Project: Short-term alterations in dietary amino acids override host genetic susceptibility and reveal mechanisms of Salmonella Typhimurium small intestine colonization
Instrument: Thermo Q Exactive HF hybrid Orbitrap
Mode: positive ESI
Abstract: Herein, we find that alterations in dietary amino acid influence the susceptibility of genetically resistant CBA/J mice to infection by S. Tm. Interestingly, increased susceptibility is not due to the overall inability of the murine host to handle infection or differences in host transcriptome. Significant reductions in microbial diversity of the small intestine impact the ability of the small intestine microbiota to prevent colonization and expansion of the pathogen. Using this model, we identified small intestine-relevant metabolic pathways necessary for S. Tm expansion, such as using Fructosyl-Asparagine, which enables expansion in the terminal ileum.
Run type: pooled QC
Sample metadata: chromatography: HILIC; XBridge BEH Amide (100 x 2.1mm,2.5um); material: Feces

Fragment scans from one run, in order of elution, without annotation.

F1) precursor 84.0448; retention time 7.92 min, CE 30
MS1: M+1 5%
{"ms2": [[56.0498, 59], [84.0449, 100]]}

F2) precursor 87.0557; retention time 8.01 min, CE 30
{"ms2": [[70.0288, 100], [87.0557, 24]]}

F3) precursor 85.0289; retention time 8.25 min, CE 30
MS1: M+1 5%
{"ms2": [[55.0182, 8], [57.0338, 29], [85.0289, 100]]}

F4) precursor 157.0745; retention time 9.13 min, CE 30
{"ms2": [[70.0652, 2], [96.0640, 7], [110.0712, 23], [111.0749, 100]]}

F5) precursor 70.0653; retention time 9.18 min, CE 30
{"ms2": [[68.0498, 2], [70.0652, 100]]}

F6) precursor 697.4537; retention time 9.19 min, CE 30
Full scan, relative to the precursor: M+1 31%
{"ms2": [[175.1191, 100], [349.2307, 37]]}

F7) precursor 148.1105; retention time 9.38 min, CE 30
{"ms2": [[84.0813, 30], [85.0845, 100], [131.0899, 33]]}

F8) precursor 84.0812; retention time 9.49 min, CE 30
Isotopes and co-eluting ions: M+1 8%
{"ms2": [[55.0545, 3], [56.0498, 24], [67.0543, 3], [82.0657, 1], [84.0813, 100]]}

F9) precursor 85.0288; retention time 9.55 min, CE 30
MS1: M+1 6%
{"ms2": [[55.0182, 8], [57.0338, 29], [85.0289, 100]]}

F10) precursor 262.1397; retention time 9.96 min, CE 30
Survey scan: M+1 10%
{"ms2": [[60.0447, 5], [70.0653, 6], [84.0813, 47], [101.1075, 6], [116.0705, 4], [129.1023, 31], [130.0864, 21], [147.1129, 25], [158.0926, 6], [175.1192, 11], [226.1190, 5], [244.1292, 9], [245.1126, 23], [262.1416, 100]]}

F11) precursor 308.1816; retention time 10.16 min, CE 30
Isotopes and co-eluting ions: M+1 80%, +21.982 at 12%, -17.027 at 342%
{"ms2": [[81.0340, 20], [84.0812, 100], [86.0968, 15], [111.0441, 12], [128.0706, 46], [130.0863, 32], [147.1129, 24], [212.1281, 11], [225.1235, 96], [256.1180, 9], [273.1444, 59], [274.1278, 13], [291.1551, 75], [308.1826, 12]]}

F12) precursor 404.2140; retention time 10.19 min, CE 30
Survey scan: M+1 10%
{"ms2": [[70.0652, 18], [83.0609, 16], [84.0449, 29], [84.0813, 44], [129.1021, 32], [130.0865, 28], [147.1129, 25], [175.1193, 16], [212.1031, 47], [240.0977, 17], [258.1082, 16], [386.2033, 100], [387.1879, 99], [404.2193, 82]]}

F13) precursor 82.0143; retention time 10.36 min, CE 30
{"ms2": [[56.9648, 6], [62.0240, 78], [71.0291, 100], [80.0347, 5], [82.0143, 40]]}

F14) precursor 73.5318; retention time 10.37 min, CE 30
{"ms2": [[50.5164, 3], [53.0190, 3], [56.0498, 6], [58.9980, 3], [62.0240, 83], [62.5245, 5], [67.9982, 5], [71.0292, 100], [71.5296, 9]]}

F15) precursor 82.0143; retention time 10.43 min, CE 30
{"ms2": [[51.4501, 4], [57.4905, 4], [62.0240, 74], [71.0291, 100], [79.8671, 4], [82.0144, 52]]}

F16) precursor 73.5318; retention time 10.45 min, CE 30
{"ms2": [[50.5162, 3], [53.0189, 3], [56.0498, 4], [58.9981, 3], [62.0240, 72], [62.5244, 6], [67.9983, 6], [71.0291, 100], [71.5297, 8]]}

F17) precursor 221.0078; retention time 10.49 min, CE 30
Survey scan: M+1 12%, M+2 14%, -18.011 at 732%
{"ms2": [[82.0143, 7], [84.0814, 4], [100.0246, 32], [118.0349, 43], [136.0457, 5], [161.9711, 2], [179.9814, 31], [197.9919, 100], [202.9971, 2], [216.0026, 32], [221.0063, 2]]}

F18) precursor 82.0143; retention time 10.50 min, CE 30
{"ms2": [[62.0240, 88], [71.0292, 100], [71.9414, 5], [80.0346, 5], [82.0143, 50]]}

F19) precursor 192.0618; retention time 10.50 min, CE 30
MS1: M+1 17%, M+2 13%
{"ms2": [[68.9821, 6], [82.0142, 15], [84.0808, 3], [86.9932, 6], [100.0243, 8], [110.0086, 49], [110.0711, 4], [128.0193, 100], [137.0077, 3]]}

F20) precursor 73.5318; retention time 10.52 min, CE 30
{"ms2": [[50.5162, 2], [53.0189, 4], [56.0497, 8], [58.9980, 3], [62.0240, 80], [62.5247, 5], [67.0217, 2], [67.9982, 6], [71.0291, 100], [71.5298, 8], [73.5318, 2]]}

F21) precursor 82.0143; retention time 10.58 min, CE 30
{"ms2": [[62.0241, 56], [67.0419, 12], [71.0291, 100], [82.0143, 36]]}

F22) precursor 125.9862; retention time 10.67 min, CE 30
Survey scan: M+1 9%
{"ms2": [[84.9601, 100], [102.9702, 5]]}

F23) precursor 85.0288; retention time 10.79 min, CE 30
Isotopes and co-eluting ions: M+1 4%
{"ms2": [[55.0182, 8], [56.9651, 2], [57.0338, 30], [68.0494, 1], [85.0289, 100]]}

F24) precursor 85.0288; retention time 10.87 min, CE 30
{"ms2": [[55.0181, 8], [56.9651, 8], [57.0338, 30], [77.0131, 1], [85.0289, 100]]}

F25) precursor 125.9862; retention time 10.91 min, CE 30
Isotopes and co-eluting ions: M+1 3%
{"ms2": [[84.9602, 100], [102.9705, 7]]}

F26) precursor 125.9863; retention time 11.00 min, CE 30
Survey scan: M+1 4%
{"ms2": [[84.9601, 100], [102.9704, 6]]}

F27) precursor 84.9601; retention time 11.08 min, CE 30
{"ms2": [[56.9651, 27], [84.9602, 100]]}

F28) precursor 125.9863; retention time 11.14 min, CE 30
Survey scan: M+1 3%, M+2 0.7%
{"ms2": [[84.9602, 100], [102.9705, 3]]}

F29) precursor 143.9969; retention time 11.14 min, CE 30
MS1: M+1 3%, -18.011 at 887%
{"ms2": [[70.0653, 3], [73.0284, 4], [84.0812, 8], [84.9602, 100], [97.9916, 9], [102.9702, 5], [116.0022, 4]]}

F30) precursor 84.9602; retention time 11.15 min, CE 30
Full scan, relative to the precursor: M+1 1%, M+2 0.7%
{"ms2": [[56.9651, 25], [84.9602, 100]]}

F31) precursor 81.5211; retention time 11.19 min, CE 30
{"ms2": [[56.9651, 100], [79.0182, 2]]}

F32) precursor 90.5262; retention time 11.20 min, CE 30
{"ms2": [[56.9651, 100], [58.5048, 38], [60.0447, 24], [60.7526, 7], [67.5099, 93], [73.4525, 9], [76.5151, 50], [85.3463, 9]]}

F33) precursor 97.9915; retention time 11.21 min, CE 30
{"ms2": [[56.9427, 5], [56.9651, 100], [81.0453, 3], [97.9917, 6]]}

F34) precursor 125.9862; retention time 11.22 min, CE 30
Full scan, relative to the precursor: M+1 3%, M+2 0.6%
{"ms2": [[84.9602, 100]]}

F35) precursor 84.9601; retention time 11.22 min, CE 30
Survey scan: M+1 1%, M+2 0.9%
{"ms2": [[56.9651, 25], [58.9198, 1], [61.8868, 1], [84.9601, 100]]}

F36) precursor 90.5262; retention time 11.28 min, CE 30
{"ms2": [[56.9652, 100], [58.5048, 27], [67.5100, 85], [76.5152, 24], [84.4550, 19]]}

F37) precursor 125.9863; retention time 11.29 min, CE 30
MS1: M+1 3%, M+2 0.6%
{"ms2": [[84.9602, 100]]}

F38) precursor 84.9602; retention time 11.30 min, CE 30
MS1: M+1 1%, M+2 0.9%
{"ms2": [[55.9859, 1], [56.9651, 26], [84.9602, 100]]}

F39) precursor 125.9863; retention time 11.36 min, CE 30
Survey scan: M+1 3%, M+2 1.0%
{"ms2": [[84.9602, 100], [102.9704, 3]]}

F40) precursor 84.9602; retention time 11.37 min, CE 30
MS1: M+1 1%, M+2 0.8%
{"ms2": [[56.9651, 28], [84.9602, 100]]}

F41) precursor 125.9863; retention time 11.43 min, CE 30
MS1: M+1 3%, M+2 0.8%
{"ms2": [[84.9602, 100], [102.9706, 3]]}

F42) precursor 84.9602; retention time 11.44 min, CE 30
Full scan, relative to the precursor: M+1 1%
{"ms2": [[56.9651, 27], [84.9602, 100]]}

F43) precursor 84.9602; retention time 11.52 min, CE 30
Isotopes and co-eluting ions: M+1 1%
{"ms2": [[56.9651, 28], [84.9601, 100]]}

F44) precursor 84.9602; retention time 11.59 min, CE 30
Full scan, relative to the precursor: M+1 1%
{"ms2": [[56.9651, 26], [84.9602, 100]]}

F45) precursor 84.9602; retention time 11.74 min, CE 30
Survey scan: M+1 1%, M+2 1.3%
{"ms2": [[56.9651, 28], [57.0338, 2], [73.0334, 2], [84.9602, 100]]}

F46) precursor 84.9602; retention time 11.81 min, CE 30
{"ms2": [[56.9651, 28], [63.0870, 2], [77.9499, 2], [84.9602, 100]]}

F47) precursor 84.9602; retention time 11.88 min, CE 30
{"ms2": [[56.9651, 29], [84.9602, 100]]}

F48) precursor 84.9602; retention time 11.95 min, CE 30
{"ms2": [[51.0053, 2], [56.9651, 31], [84.9602, 100]]}

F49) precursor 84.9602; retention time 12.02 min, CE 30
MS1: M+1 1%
{"ms2": [[56.9651, 25], [84.9602, 100]]}

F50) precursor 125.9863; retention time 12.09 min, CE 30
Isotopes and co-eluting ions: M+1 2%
{"ms2": [[84.9602, 100], [102.9706, 7]]}

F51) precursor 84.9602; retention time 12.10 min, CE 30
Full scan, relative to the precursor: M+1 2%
{"ms2": [[56.9651, 26], [75.9165, 3], [84.9602, 100]]}

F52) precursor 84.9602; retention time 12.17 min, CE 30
{"ms2": [[56.9652, 26], [57.0342, 3], [63.9713, 3], [78.0246, 3], [84.9601, 100]]}

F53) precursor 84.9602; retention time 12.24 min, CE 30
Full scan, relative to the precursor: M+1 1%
{"ms2": [[56.9651, 28], [68.0493, 4], [84.9602, 100]]}

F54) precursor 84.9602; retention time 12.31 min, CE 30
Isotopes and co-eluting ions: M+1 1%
{"ms2": [[56.9651, 33], [68.0498, 4], [84.9601, 100]]}

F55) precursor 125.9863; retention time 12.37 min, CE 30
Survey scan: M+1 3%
{"ms2": [[84.9602, 100], [102.9704, 6]]}

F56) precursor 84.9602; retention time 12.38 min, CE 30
{"ms2": [[56.9650, 27], [84.9602, 100]]}

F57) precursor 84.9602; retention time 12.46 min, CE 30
{"ms2": [[56.9652, 31], [68.0496, 5], [84.9602, 100]]}

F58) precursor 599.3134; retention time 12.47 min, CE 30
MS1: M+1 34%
{"ms2": [[84.0812, 49], [259.0643, 19], [318.2302, 25], [367.0564, 23], [378.8996, 23], [383.2301, 23], [545.2796, 32], [563.2906, 57], [581.3033, 74], [599.3153, 100]]}

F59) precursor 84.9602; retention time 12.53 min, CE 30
{"ms2": [[56.9651, 26], [68.0498, 4], [84.9602, 100]]}

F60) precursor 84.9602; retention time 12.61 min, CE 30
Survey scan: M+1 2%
{"ms2": [[56.9651, 26], [57.0338, 9], [68.0492, 6], [84.9602, 100]]}

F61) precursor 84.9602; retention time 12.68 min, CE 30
{"ms2": [[56.9650, 23], [84.9602, 100]]}

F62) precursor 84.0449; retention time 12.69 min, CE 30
{"ms2": [[56.0498, 42], [79.8785, 4], [84.0450, 100]]}

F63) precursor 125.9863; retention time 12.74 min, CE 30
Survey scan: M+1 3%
{"ms2": [[84.9602, 100], [102.9702, 6]]}

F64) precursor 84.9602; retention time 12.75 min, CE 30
{"ms2": [[56.9650, 27], [57.0339, 7], [68.0495, 4], [84.9602, 100]]}

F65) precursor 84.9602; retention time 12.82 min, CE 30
{"ms2": [[56.9652, 29], [57.0340, 14], [58.9085, 4], [84.9601, 100]]}

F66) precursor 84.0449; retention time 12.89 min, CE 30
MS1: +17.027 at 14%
{"ms2": [[56.0498, 39], [61.0062, 4], [75.0160, 4], [84.0449, 100]]}

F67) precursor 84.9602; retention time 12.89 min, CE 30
{"ms2": [[52.0409, 4], [56.9651, 34], [68.0498, 6], [84.9602, 100]]}

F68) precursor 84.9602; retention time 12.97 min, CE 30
{"ms2": [[56.9651, 32], [57.0338, 19], [72.9443, 5], [84.9601, 100]]}

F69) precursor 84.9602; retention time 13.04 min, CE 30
{"ms2": [[56.9651, 31], [57.0339, 7], [68.0500, 4], [74.9198, 5], [84.9602, 100]]}

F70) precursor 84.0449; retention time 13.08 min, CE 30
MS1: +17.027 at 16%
{"ms2": [[56.0498, 41], [68.1462, 4], [76.7909, 4], [84.0449, 100]]}

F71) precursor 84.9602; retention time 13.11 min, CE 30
{"ms2": [[53.0710, 4], [56.9650, 30], [57.0339, 11], [68.0497, 5], [84.9603, 100]]}

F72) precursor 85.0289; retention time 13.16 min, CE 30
{"ms2": [[55.0180, 12], [56.9651, 59], [57.0338, 31], [85.0290, 100]]}

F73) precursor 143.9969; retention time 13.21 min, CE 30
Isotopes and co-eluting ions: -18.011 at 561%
{"ms2": [[73.0284, 78], [84.9601, 100], [139.8266, 12]]}

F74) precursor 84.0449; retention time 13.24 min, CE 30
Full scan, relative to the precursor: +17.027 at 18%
{"ms2": [[56.0498, 48], [56.9788, 3], [59.0238, 3], [74.9974, 4], [84.0449, 100]]}

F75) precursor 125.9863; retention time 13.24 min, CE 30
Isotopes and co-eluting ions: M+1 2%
{"ms2": [[84.9602, 100], [102.9702, 6]]}

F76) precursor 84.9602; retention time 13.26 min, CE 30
{"ms2": [[56.9651, 24], [57.0341, 9], [68.9763, 5], [84.9602, 100]]}

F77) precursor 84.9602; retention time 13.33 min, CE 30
{"ms2": [[56.9650, 27], [57.0339, 9], [68.0496, 6], [84.9601, 100]]}

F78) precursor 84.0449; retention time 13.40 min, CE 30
{"ms2": [[56.0498, 32], [59.8861, 4], [75.4454, 4], [76.1251, 4], [84.0449, 100]]}

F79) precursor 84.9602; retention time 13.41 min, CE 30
{"ms2": [[56.9650, 27], [73.9894, 5], [84.9601, 100]]}

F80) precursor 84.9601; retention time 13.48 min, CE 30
{"ms2": [[56.9651, 31], [57.0339, 6], [84.9602, 100]]}

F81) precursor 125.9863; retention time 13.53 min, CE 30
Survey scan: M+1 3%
{"ms2": [[84.9602, 100], [102.9706, 6]]}

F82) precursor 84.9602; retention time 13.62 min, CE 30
{"ms2": [[50.0331, 4], [56.9652, 25], [57.0336, 5], [68.0493, 5], [84.9602, 100]]}

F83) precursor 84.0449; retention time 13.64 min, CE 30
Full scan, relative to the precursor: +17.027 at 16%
{"ms2": [[56.0498, 44], [56.8893, 4], [84.0449, 100]]}

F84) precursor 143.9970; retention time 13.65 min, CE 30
{"ms2": [[57.9916, 13], [73.0283, 90], [84.9602, 100]]}

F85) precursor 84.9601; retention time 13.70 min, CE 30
{"ms2": [[56.9650, 30], [68.0498, 10], [84.9602, 100]]}

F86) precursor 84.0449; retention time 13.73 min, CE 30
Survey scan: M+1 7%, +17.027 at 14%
{"ms2": [[51.5359, 4], [51.6563, 4], [54.7930, 3], [56.0498, 35], [60.2250, 4], [60.5911, 3], [62.4406, 3], [66.2178, 3], [79.6814, 4], [84.0449, 100]]}

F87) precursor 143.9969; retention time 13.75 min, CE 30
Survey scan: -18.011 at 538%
{"ms2": [[73.0285, 95], [84.9601, 100], [116.0877, 15], [116.9730, 21]]}

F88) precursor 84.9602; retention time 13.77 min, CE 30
{"ms2": [[56.9651, 34], [68.0498, 5], [84.9603, 100]]}

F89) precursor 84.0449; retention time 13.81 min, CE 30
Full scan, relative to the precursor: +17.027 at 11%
{"ms2": [[51.9777, 3], [56.0497, 49], [84.0450, 100]]}

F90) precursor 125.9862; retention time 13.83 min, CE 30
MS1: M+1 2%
{"ms2": [[84.9602, 100], [102.9706, 6]]}

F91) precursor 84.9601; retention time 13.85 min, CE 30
{"ms2": [[56.9652, 31], [68.0496, 6], [84.9602, 100]]}
